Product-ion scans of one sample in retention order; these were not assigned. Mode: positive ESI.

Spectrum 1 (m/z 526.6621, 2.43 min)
m/z | Int.
184.0736 | 100.0
508.3665 | 60.8
185.0764 | 42.6
186.0777 | 29.1
104.1079 | 21.8
105.1109 | 8.1
524.6941 | 6.3
124.9997 | 6.0
343.3112 | 4.9

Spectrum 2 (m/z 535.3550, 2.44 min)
m/z | Int.
528.3815 | 100.0
524.3712 | 90.2
487.2806 | 32.4
506.3595 | 22.5
184.0729 | 21.8
510.3722 | 11.1
104.1071 | 10.7
186.0777 | 8.8
508.3243 | 6.2
525.3722 | 6.0
535.3533 | 6.0
185.0768 | 4.3

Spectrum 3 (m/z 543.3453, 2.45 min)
m/z | Int.
543.3458 | 100.0
540.4463 | 45.9
506.3611 | 29.3
104.1073 | 20.0
327.2008 | 19.7
535.3566 | 11.5
341.3046 | 7.9
506.2903 | 7.8
477.2283 | 7.3
513.8087 | 5.7
523.4231 | 4.9
240.0996 | 3.4
184.0737 | 2.8
503.2538 | 2.4
133.0855 | 2.2
177.1130 | 2.2
507.3615 | 2.1

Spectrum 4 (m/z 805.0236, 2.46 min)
m/z | Int.
805.0281 | 100.0
543.3454 | 43.3
545.4016 | 19.1
104.1072 | 6.3
543.8481 | 5.8
506.3604 | 4.5
535.3563 | 3.0
545.3483 | 2.7
513.8073 | 2.7
524.3711 | 2.5
487.2782 | 1.9
546.3517 | 1.8

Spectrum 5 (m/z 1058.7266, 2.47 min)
m/z | Int.
1047.7344 | 100.0
524.3701 | 40.5
1058.7234 | 9.1
1048.7367 | 6.4
506.3603 | 5.1

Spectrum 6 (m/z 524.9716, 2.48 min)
m/z | Int.
184.0739 | 100.0
507.3652 | 25.5
506.3618 | 22.4
104.1084 | 21.1
185.0767 | 13.7
125.0005 | 8.1
86.0980 | 4.8
341.3058 | 4.2

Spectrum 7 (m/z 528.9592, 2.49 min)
m/z | Int.
184.0736 | 100.0
525.3733 | 46.4
524.3700 | 24.2
507.3628 | 23.0
185.0762 | 20.3
124.9993 | 10.8
506.3606 | 10.3
341.3042 | 8.0
342.3100 | 5.5

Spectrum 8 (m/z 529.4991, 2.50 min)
m/z | Int.
470.3026 | 100.0
471.3096 | 13.1
186.0764 | 9.5
506.3549 | 8.9
185.0746 | 8.8
426.2835 | 7.2
510.3744 | 7.1
511.3746 | 6.7
341.3021 | 6.7
184.0714 | 6.5
525.3853 | 6.4
104.1073 | 6.4
507.3583 | 5.2
187.0798 | 5.0
427.2794 | 4.1

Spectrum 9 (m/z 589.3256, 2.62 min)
m/z | Int.
589.3278 | 100.0
531.2729 | 58.3
576.3334 | 28.3
59.0623 | 21.6
397.2005 | 6.9
263.1276 | 6.2
576.4064 | 3.3
411.1784 | 2.5

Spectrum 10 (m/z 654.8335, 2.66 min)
m/z | Int.
637.3048 | 100.0
638.3090 | 90.9
581.2427 | 83.0
582.2473 | 32.1
525.1817 | 26.1
337.0251 | 8.7
393.0878 | 8.6
526.1850 | 7.8
469.1194 | 5.2

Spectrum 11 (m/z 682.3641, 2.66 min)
m/z | Int.
682.3628 | 100.0
659.2864 | 28.0
637.3045 | 19.1
581.2416 | 8.0
525.1818 | 1.6

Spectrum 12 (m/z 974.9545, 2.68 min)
m/z | Int.
637.3067 | 100.0
659.2882 | 64.2
974.9625 | 28.1
638.3090 | 19.4
654.3318 | 18.7
724.4091 | 16.0
581.2421 | 12.1
639.3118 | 11.5
640.3132 | 6.4
660.2896 | 4.8
655.3361 | 4.2

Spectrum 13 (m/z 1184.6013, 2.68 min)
m/z | Int.
531.2753 | 100.0
1184.6005 | 42.1
637.3052 | 12.3
974.9615 | 9.0
548.3011 | 8.8
397.2011 | 5.3
659.2870 | 5.2

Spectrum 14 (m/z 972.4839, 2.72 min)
m/z | Int.
637.3036 | 100.0
654.3314 | 29.5
972.4828 | 23.0
581.2425 | 13.0
638.3107 | 10.0

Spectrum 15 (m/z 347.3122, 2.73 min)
m/z | Int.
151.0975 | 100.0
89.0615 | 35.8
245.0517 | 32.8
159.1190 | 15.1
161.1336 | 7.6
206.0678 | 4.3

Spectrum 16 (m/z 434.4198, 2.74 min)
m/z | Int.
413.3235 | 100.0
413.2655 | 16.7
88.1130 | 15.7
434.4250 | 14.2

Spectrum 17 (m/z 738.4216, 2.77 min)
m/z | Int.
581.2433 | 100.0
637.3047 | 61.5
738.4226 | 57.0
525.1802 | 40.2
102.1282 | 11.2
393.0867 | 10.8
337.0246 | 10.0
469.1186 | 8.3

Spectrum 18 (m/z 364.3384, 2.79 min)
m/z | Int.
151.0965 | 100.0
347.3163 | 29.1
364.3421 | 20.0
89.0605 | 15.7
133.0857 | 6.3

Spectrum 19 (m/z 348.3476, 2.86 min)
m/z | Int.
348.3475 | 100.0
313.2741 | 48.3
331.2267 | 14.9
107.0825 | 11.3
129.0589 | 9.3
239.2353 | 6.3

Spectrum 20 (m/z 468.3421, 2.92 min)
m/z | Int.
468.3440 | 100.0
466.3287 | 49.3
425.3048 | 16.7
294.3156 | 15.2
450.3311 | 12.3
283.1772 | 9.1
312.3277 | 8.8
448.3142 | 6.7
451.3662 | 6.6
327.3248 | 3.3
133.0862 | 2.8
466.8380 | 2.5
314.3365 | 2.1
296.3240 | 2.1
177.1133 | 2.1
451.2204 | 2.0

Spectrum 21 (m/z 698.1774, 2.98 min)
m/z | Int.
656.1680 | 100.0
698.1779 | 42.6
539.2552 | 20.3
521.1392 | 10.8
594.1678 | 9.6

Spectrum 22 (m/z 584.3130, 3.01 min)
m/z | Int.
539.2536 | 100.0
584.3125 | 74.6
149.0234 | 68.0
159.0800 | 37.3
391.2855 | 28.2
279.1592 | 18.5
483.1847 | 13.8
167.0342 | 12.3
231.0788 | 8.0
483.2033 | 7.3
175.0127 | 6.9
219.1725 | 6.5
191.0723 | 5.7
389.1706 | 5.5
339.3166 | 5.2
371.2289 | 4.8
253.1225 | 4.2

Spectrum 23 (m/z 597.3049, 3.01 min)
m/z | Int.
597.3073 | 100.0
539.2567 | 59.6
584.3122 | 51.9
59.0621 | 17.8
537.2839 | 15.1
584.2119 | 15.1
159.0820 | 11.7
483.1860 | 10.6
562.4954 | 8.8
584.4618 | 8.5
455.1382 | 7.1
595.3870 | 6.2
391.2892 | 5.4
421.2167 | 4.9
403.2193 | 4.6
584.3862 | 3.4
584.4203 | 3.4
480.2224 | 2.5

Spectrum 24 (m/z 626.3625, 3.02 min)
m/z | Int.
626.3608 | 100.0
597.3096 | 27.4
88.1131 | 21.4
597.4485 | 14.4
584.3108 | 6.6
539.2504 | 6.6
433.3905 | 4.9
463.2420 | 4.8
455.1331 | 4.3
537.2821 | 4.1
597.2196 | 3.1
555.2728 | 3.0
584.3271 | 2.4
313.3174 | 2.0
432.3854 | 1.9
597.3450 | 1.6
165.0882 | 1.5
561.5060 | 1.3

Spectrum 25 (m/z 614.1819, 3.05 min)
m/z | Int.
589.3217 | 100.0
614.1780 | 47.6
531.2724 | 31.9
576.3311 | 8.4
555.1644 | 5.7

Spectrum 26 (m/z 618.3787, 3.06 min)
m/z | Int.
616.1747 | 100.0
618.3769 | 34.4
557.1620 | 26.0
88.1128 | 22.8
531.2730 | 8.1
559.1663 | 5.4

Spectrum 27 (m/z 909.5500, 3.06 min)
m/z | Int.
618.1801 | 100.0
553.2543 | 68.7
618.3721 | 43.7
616.1731 | 23.4
559.1685 | 20.1
909.5469 | 15.2
531.2737 | 11.7
678.2376 | 7.5
557.1630 | 5.4
379.2804 | 5.0

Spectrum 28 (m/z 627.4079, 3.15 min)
m/z | Int.
531.2731 | 100.0
219.1738 | 64.7
548.3592 | 31.5
434.4019 | 26.0
432.3918 | 24.2
433.3958 | 16.4
489.2835 | 13.8
165.0911 | 10.5
610.4256 | 10.3
397.1994 | 9.9
166.0934 | 8.3
548.4656 | 8.1
167.0965 | 6.5
531.4402 | 5.9
411.1754 | 5.7
530.3580 | 4.7
568.3662 | 4.5

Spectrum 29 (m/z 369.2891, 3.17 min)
m/z | Int.
327.2884 | 100.0
369.2883 | 87.1
345.2992 | 33.4
253.2534 | 16.2
351.3083 | 7.0
271.2656 | 5.7

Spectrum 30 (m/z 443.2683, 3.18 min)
m/z | Int.
341.2365 | 100.0
359.2477 | 61.6
443.2678 | 55.5
149.0234 | 46.7
345.2330 | 36.4
327.2213 | 30.7
383.2473 | 23.5
369.2874 | 19.1
401.2549 | 17.0
323.2272 | 14.9
391.2869 | 10.1
327.2897 | 10.0
350.3070 | 8.7
383.2839 | 7.4
309.2081 | 6.9
401.2926 | 5.7

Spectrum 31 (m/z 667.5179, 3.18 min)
m/z | Int.
667.5193 | 100.0
341.2354 | 32.2
359.2471 | 21.6
607.4973 | 20.7
327.2216 | 17.0
345.2326 | 12.6
443.2676 | 8.0
383.2475 | 5.5
401.2585 | 4.1
443.3336 | 3.4
323.2263 | 3.1
309.2119 | 3.0
383.2846 | 2.0
625.5078 | 1.5
391.2832 | 1.3

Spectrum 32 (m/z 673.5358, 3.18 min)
m/z | Int.
329.2434 | 100.0
673.5331 | 65.6
667.5169 | 52.6
367.2828 | 16.7
341.2357 | 13.3
607.4980 | 10.8
345.2310 | 8.8
359.2480 | 8.1
327.2213 | 8.0
614.1817 | 6.5
389.2652 | 5.0

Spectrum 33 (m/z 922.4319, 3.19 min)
m/z | Int.
922.4313 | 100.0
656.1701 | 59.6
367.2823 | 19.1
638.1601 | 5.9
594.1682 | 3.3

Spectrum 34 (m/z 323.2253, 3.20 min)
m/z | Int.
323.2269 | 100.0
56.9657 | 6.9
71.9534 | 5.6
56.9698 | 3.7
127.0875 | 3.7
56.9818 | 2.5

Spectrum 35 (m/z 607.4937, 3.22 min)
m/z | Int.
602.3547 | 100.0
219.1754 | 14.3
607.4997 | 8.6
597.4039 | 8.1
341.2354 | 6.1
384.1898 | 4.4
359.2413 | 4.0

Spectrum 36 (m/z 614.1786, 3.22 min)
m/z | Int.
614.1821 | 100.0
602.3538 | 76.2
341.2381 | 19.7
607.4921 | 13.3
597.3992 | 11.9
359.2484 | 7.8
555.1645 | 7.7
607.3402 | 7.4
607.3936 | 4.8
607.4276 | 4.6
384.1891 | 3.4

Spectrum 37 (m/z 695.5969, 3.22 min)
m/z | Int.
616.1772 | 100.0
351.3090 | 46.7
557.1636 | 21.7
695.6007 | 10.2

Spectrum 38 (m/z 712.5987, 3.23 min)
m/z | Int.
367.2831 | 100.0
368.2864 | 97.0
351.3085 | 23.4
616.1783 | 13.0
652.5447 | 4.4

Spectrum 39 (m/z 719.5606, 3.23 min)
m/z | Int.
719.5622 | 100.0
367.2820 | 20.1
368.2858 | 18.9
712.5788 | 2.3
652.5427 | 1.6
616.1782 | 1.0

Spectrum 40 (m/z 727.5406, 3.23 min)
m/z | Int.
719.5613 | 100.0
667.5190 | 91.5
443.2693 | 18.9
727.5402 | 8.6
607.4996 | 6.7
327.2219 | 5.6
383.2537 | 5.5
345.2326 | 5.1
341.2388 | 4.1

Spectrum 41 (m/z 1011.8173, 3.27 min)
m/z | Int.
1011.8098 | 100.0
667.5178 | 81.8
727.5402 | 11.6

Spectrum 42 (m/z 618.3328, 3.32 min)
m/z | Int.
618.3287 | 100.0
367.2821 | 20.1
559.1694 | 8.5
558.1633 | 1.3
500.1552 | 0.9

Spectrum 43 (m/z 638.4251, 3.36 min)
m/z | Int.
638.4284 | 100.0
582.2830 | 25.9
59.0627 | 23.9
354.1917 | 9.0
526.2207 | 7.4
353.1891 | 7.0
581.2847 | 3.5
165.0315 | 3.2
582.2392 | 2.7
621.3198 | 2.6
184.0722 | 2.5
521.1411 | 2.4
297.1238 | 2.2
327.2926 | 2.1
415.3186 | 2.1
394.0863 | 1.9
593.3630 | 1.9
393.0863 | 1.6

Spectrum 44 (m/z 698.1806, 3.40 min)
m/z | Int.
656.1682 | 100.0
698.1796 | 43.4
552.4025 | 28.9
638.3077 | 14.2
521.1403 | 10.6
594.1674 | 10.1
626.1594 | 5.0
638.1591 | 4.7
184.0734 | 4.6

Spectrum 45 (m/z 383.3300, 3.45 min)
m/z | Int.
383.3306 | 100.0
279.0935 | 29.0
219.0582 | 19.6
149.0242 | 12.2
195.0170 | 6.2
247.2438 | 4.6
81.0706 | 4.5
279.1183 | 3.5
177.0466 | 3.3
195.0525 | 3.2
251.1382 | 2.6
359.2497 | 2.4
341.2293 | 2.3
151.0312 | 2.0
149.1293 | 2.0
135.1163 | 1.9
237.0222 | 1.9
205.0862 | 1.8

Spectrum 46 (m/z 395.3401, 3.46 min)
m/z | Int.
395.3415 | 100.0
383.3282 | 67.2
378.3135 | 15.3
279.0913 | 6.9
383.2401 | 5.9
341.2335 | 4.0
219.0626 | 4.0

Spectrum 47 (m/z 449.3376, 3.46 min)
m/z | Int.
59.0626 | 100.0
395.3406 | 84.8
449.3359 | 41.4
378.3154 | 22.0
383.3296 | 18.8
395.3024 | 7.8
341.2384 | 5.7
395.2702 | 4.9
395.1940 | 4.9
383.3043 | 4.9

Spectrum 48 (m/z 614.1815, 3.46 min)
m/z | Int.
578.4142 | 100.0
614.1798 | 33.8
184.0724 | 16.2
560.4103 | 10.1

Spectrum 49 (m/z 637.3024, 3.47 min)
m/z | Int.
578.4190 | 100.0
614.1816 | 71.4
637.3089 | 49.7
581.2798 | 14.3
555.1668 | 13.5
560.4066 | 11.2
614.4415 | 8.6
614.3969 | 5.1
496.1517 | 4.9

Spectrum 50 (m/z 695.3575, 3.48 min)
m/z | Int.
695.3583 | 100.0
682.3641 | 35.4
637.3320 | 20.7
59.0622 | 7.3
580.5380 | 2.9
581.2849 | 1.9

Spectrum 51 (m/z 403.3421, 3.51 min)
m/z | Int.
149.0236 | 100.0
393.2924 | 92.5
385.3291 | 61.8
391.2914 | 54.2
151.0277 | 47.6
150.0250 | 47.2
393.3177 | 14.6
209.0823 | 11.6
279.1548 | 11.2
393.2133 | 10.6
169.0376 | 6.9
167.0293 | 6.9
123.0339 | 5.9
150.0536 | 4.9
309.0470 | 4.7
281.1723 | 4.5
280.1697 | 4.5
258.1560 | 4.3

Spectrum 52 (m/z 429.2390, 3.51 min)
m/z | Int.
413.2650 | 100.0
425.3263 | 67.5
429.2377 | 40.9
301.1344 | 5.3

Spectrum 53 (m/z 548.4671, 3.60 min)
m/z | Int.
531.2725 | 100.0
119.0854 | 30.1
310.3102 | 26.1
548.4669 | 18.0
279.2313 | 17.9
531.4357 | 12.2
397.2011 | 11.4
251.2005 | 10.5
133.0646 | 10.1

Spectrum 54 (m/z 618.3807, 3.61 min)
m/z | Int.
616.1749 | 100.0
557.1640 | 20.2
618.3763 | 9.1
559.1669 | 6.7

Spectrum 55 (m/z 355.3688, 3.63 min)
m/z | Int.
332.2917 | 100.0
355.3717 | 14.1
310.3087 | 7.8
149.0586 | 6.5
59.0623 | 5.5
332.2186 | 5.3
338.1714 | 4.5

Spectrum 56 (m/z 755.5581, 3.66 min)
m/z | Int.
480.2773 | 100.0
702.5156 | 88.4
755.5563 | 48.6
498.2892 | 44.6
738.5350 | 31.8
462.2664 | 26.2
177.0907 | 10.8
365.1355 | 7.2
126.0221 | 5.9
695.5445 | 5.3
337.2515 | 5.0
355.2631 | 4.9
616.1767 | 4.7
415.3042 | 4.5
503.2859 | 4.4

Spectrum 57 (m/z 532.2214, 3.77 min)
m/z | Int.
532.2230 | 100.0
417.1596 | 60.9
381.2979 | 38.3
457.2892 | 17.1
401.2251 | 12.4
341.2371 | 8.7
147.0199 | 6.5
165.0301 | 6.0
359.2543 | 5.5
305.0373 | 5.3
361.0965 | 4.9
345.1591 | 4.8
415.3070 | 4.6
413.2973 | 3.9
229.0015 | 3.5
401.1315 | 3.3

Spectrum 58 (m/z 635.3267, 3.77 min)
m/z | Int.
635.3285 | 100.0
532.2218 | 26.9
579.2675 | 24.1
417.1588 | 23.0
523.2013 | 16.3
618.1802 | 12.1
219.1734 | 7.7
361.0987 | 5.2
467.1473 | 4.1
163.1116 | 3.1
381.3098 | 2.9
532.3876 | 2.8
335.1789 | 2.8
411.0720 | 2.4
271.2078 | 2.4
173.1526 | 2.3
467.1336 | 2.1
279.1154 | 1.9

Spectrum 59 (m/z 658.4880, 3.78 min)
m/z | Int.
658.4905 | 100.0
177.0906 | 35.2
635.3279 | 28.9
617.1835 | 21.0
579.2651 | 6.6
523.2042 | 6.1
459.2634 | 4.3
618.1821 | 3.2
467.1334 | 2.8
635.1876 | 2.8
133.0648 | 2.1
532.2257 | 2.0
361.1009 | 1.9
558.1683 | 1.6
459.2513 | 1.4

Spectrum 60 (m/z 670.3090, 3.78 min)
m/z | Int.
653.2842 | 100.0
658.4889 | 83.2
658.3108 | 32.5
597.2219 | 22.0
670.3076 | 20.8
617.1812 | 18.4
177.0906 | 15.5
541.1555 | 11.9
459.2643 | 8.7
635.3225 | 8.2
653.3734 | 5.5
653.3514 | 4.7

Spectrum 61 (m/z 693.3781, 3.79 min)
m/z | Int.
693.3788 | 100.0
653.2832 | 75.6
597.2227 | 22.8
658.4946 | 14.6
670.3094 | 12.3
541.1592 | 9.8
59.0627 | 7.4
651.1924 | 6.9
633.1809 | 6.5
653.3525 | 6.1
459.2694 | 5.8
670.4741 | 4.7
485.0953 | 4.4
617.1840 | 4.0
653.3742 | 3.4
658.2836 | 3.1

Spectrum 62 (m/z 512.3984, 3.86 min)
m/z | Int.
512.4020 | 100.0
494.3606 | 53.2
177.0907 | 48.7
327.1989 | 27.0
421.3652 | 18.3
322.3451 | 17.2
495.3662 | 16.3
379.3586 | 11.4
476.3510 | 9.7
467.3705 | 9.7
340.3571 | 9.6
449.3612 | 9.0
434.2959 | 8.0
133.0858 | 7.4
392.2863 | 6.8
327.1790 | 6.2
477.3881 | 6.1
133.0639 | 6.1

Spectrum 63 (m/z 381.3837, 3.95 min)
m/z | Int.
381.3842 | 100.0
363.3337 | 70.9
363.1527 | 14.6
358.3062 | 11.2
336.3248 | 9.4
319.3073 | 5.6
364.3165 | 5.3
363.2080 | 4.6
346.3052 | 4.5
363.2251 | 4.3
296.9772 | 3.8
127.0860 | 3.7
172.9491 | 3.3
363.2847 | 3.3
208.9619 | 2.9

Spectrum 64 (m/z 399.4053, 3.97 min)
m/z | Int.
149.0229 | 100.0
391.2834 | 12.6
59.0627 | 7.1
399.4037 | 5.8
167.0338 | 4.8
279.1580 | 4.2

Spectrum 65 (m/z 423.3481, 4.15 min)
m/z | Int.
326.3413 | 100.0
256.2635 | 12.6
423.3457 | 11.2
251.0113 | 4.5
309.2263 | 4.5
165.0888 | 4.1

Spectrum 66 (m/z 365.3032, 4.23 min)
m/z | Int.
350.3413 | 100.0
365.3029 | 92.3

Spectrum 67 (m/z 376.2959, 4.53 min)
m/z | Int.
338.3413 | 100.0
321.3148 | 20.6
303.3053 | 15.5
376.2962 | 8.5

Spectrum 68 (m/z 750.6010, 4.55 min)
m/z | Int.
413.2665 | 100.0
360.3242 | 47.7
750.5989 | 15.7

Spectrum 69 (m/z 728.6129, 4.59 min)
m/z | Int.
391.2848 | 100.0
149.0231 | 35.3
167.0337 | 13.2
279.1592 | 12.1

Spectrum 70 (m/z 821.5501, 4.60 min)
m/z | Int.
786.5054 | 100.0
391.2858 | 56.6
350.1710 | 54.0
568.3384 | 48.4
219.1743 | 23.2
149.0230 | 7.5
279.1599 | 6.9
804.5186 | 5.9
603.3197 | 4.2

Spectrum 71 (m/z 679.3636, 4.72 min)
m/z | Int.
679.3635 | 100.0
643.2920 | 24.7
59.0629 | 10.3
621.3099 | 1.2

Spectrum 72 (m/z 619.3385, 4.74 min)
m/z | Int.
565.2458 | 100.0
509.1856 | 84.2
223.0516 | 26.6
453.1224 | 23.5
279.1145 | 12.2
335.1784 | 6.9
271.2037 | 6.1
397.0621 | 5.5
215.1415 | 4.3
241.0625 | 4.1
297.1241 | 4.0

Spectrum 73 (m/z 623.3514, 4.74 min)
m/z | Int.
511.1919 | 100.0
567.2551 | 81.6
510.1884 | 50.4
455.1305 | 22.6
566.2515 | 20.3
454.1263 | 16.7
509.1851 | 14.7
223.0523 | 12.8
336.1815 | 12.0
280.1185 | 11.6
337.1852 | 10.5
224.0550 | 10.2
279.1150 | 9.7
565.2461 | 9.5
335.1770 | 7.8
271.2063 | 7.1
272.2092 | 7.1
281.1210 | 6.4

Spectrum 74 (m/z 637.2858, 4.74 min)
m/z | Int.
621.3105 | 100.0
623.3183 | 86.1
511.1926 | 36.0
567.2541 | 20.0
509.1841 | 17.6
510.1900 | 16.8
565.2484 | 14.1
455.1298 | 13.3
223.0516 | 9.3
454.1282 | 8.2
453.1232 | 6.1
335.1769 | 6.0
279.1153 | 6.0
280.1189 | 4.9
224.0553 | 4.7
271.2066 | 4.6

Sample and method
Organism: Mus musculus
Time: 10 months
Treatment: maternal Mediterranean diet plus BPA
Material: plasma
Data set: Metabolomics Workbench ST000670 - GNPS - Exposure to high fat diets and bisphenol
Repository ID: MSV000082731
